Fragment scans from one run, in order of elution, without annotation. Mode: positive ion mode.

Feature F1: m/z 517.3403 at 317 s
89.0694|3680 / 131.0834|4239 / 133.0858|9999 / 178.1114|3879 / 219.0638|4961 / 263.1412|4039 / 302.0722|5362 / 310.0995|3519 / 311.1344|5719 / 440.3365|3719 / 451.2539|3799 / 457.3367|4839 / 515.3002|5160 / 515.3645|5838

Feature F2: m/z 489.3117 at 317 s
121.0686|7404 / 153.0888|7557 / 173.1313|7480 / 187.1484|9999 / 201.1584|7782 / 235.0650|8470 / 247.1684|9540 / 415.2386|7251 / 442.1710|8852 / 453.2982|8240 / 454.8097|7480 / 472.3470|8393 / 487.2443|7098 / 487.3389|7174

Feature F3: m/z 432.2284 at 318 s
117.0929|2915 / 119.0900|3247 / 121.0397|1919 / 147.0638|2062 / 219.1543|2394 / 222.1138|1872 / 228.1148|3269 / 233.1508|2014 / 245.1595|2512 / 256.1858|2157 / 268.0979|2157 / 286.2686|1896 / 415.2149|5258 / 417.2716|9999

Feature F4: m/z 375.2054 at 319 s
98.9838|3904 / 116.0677|3728 / 176.1014|4474 / 189.1349|4650 / 269.2425|3860 / 270.2382|9999 / 271.1956|4080 / 271.2443|4911 / 315.2300|5834 / 341.2387|4650 / 355.2668|5613 / 373.1983|4650 / 373.2258|4738 / 373.2746|9520

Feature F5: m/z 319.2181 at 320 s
97.1027|633 / 123.0730|677 / 147.1152|1986 / 154.1048|670 / 167.1435|821 / 199.1483|664 / 219.1228|796 / 255.2082|2531 / 273.2209|9999 / 274.2233|2468 / 301.2179|783 / 303.1939|1310 / 317.2164|1178 / 319.2216|2230

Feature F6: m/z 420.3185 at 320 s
133.0840|1130 / 192.9743|822 / 211.0649|915 / 270.2408|9999 / 271.2581|1346 / 314.2693|5034 / 315.2457|853 / 348.1246|904 / 358.3021|3720 / 401.1965|945 / 402.3215|2097 / 410.2598|1048 / 418.7296|853 / 420.3234|3103

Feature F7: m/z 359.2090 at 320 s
102.0586|5000 / 163.1454|3036 / 175.1495|3125 / 195.0177|2991 / 199.1443|3214 / 225.1878|3303 / 255.2046|4331 / 257.1230|3886 / 264.1705|4910 / 277.2187|3930 / 299.1974|4019 / 301.1998|2991 / 314.2188|3303 / 357.2189|9999

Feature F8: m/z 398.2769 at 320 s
189.1476|2654 / 198.1926|2279 / 245.1123|2494 / 253.1337|3806 / 283.1996|2788 / 300.1800|1903 / 321.1533|2654 / 339.1949|2118 / 357.1952|4719 / 359.2213|3003 / 362.1161|1903 / 365.1929|2010 / 381.2771|2225 / 398.2824|9999

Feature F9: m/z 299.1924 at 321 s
133.1018|2132 / 147.1258|564 / 155.0891|1254 / 173.1327|1446 / 181.1075|587 / 182.1030|981 / 197.1326|949 / 199.1456|1164 / 211.1481|2968 / 213.1584|549 / 225.1657|648 / 253.1936|9999 / 254.1977|2470 / 255.2098|766

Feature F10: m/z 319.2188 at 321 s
139.1154|491 / 155.0008|543 / 165.1305|704 / 197.1323|459 / 255.2102|1180 / 260.1096|522 / 271.2019|444 / 273.2221|9999 / 274.2226|1706 / 283.1943|464 / 299.1649|522 / 303.1942|605 / 317.2066|767 / 319.2208|2541

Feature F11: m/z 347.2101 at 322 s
177.0939|6532 / 187.0979|9999 / 203.1157|9405 / 217.1944|5742 / 226.2139|7327 / 256.1724|4851 / 274.0717|5148 / 279.0114|4949 / 305.1447|5546 / 327.2424|8711 / 329.1896|9304 / 329.2628|6436 / 331.2395|6834 / 341.1287|8615

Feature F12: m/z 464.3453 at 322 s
225.1635|1725 / 239.1483|1672 / 248.1051|2055 / 253.1889|1689 / 258.2281|1725 / 262.2040|1725 / 270.2416|3415 / 314.2640|5468 / 358.2978|9999 / 402.3269|2282 / 445.2714|1881 / 446.3432|4616 / 448.7817|1899 / 462.3772|2142

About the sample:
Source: Homo sapiens
Acquired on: maXis
Preparation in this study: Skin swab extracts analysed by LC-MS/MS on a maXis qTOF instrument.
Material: skin swab extract
Study: skin swabs
